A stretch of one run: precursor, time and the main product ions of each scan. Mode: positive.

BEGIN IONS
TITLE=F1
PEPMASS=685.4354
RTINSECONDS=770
618.5193 43
681.7157 42
685.4340 999
END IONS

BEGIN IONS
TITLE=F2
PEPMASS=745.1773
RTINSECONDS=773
365.1056 51
745.1804 999
END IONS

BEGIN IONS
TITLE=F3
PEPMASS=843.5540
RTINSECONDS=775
147.0027 999
158.9660 123
190.9931 253
236.9991 237
329.2418 861
330.2490 150
403.2791 180
669.5408 293
670.5471 118
843.5588 531
END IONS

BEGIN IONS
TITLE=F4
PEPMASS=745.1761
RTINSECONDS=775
365.1051 52
409.2727 44
745.1782 999
END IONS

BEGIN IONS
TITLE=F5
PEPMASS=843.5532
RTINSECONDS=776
119.0074 123
147.0024 929
190.9947 185
236.9968 149
329.2429 999
330.2472 168
403.2808 162
669.5413 307
670.5483 122
843.5588 516
END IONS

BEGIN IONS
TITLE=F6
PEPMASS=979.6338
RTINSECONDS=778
257.0259 68
341.2986 49
383.3157 128
384.3217 43
509.3059 31
597.3262 694
598.3266 178
599.3331 63
639.3364 128
979.6330 999
END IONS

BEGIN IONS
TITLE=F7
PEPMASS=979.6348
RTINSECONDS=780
257.0273 83
341.3067 93
383.3173 125
384.3203 32
597.3250 658
598.3305 225
599.3243 40
639.3336 112
640.3333 37
979.6337 999
END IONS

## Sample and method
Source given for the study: food metagenome
Acquired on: maXis
Material: beverage
Method: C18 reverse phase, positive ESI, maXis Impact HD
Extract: ethanol-water
Dataset: GFOP - Food - Plate1-26;28
Repository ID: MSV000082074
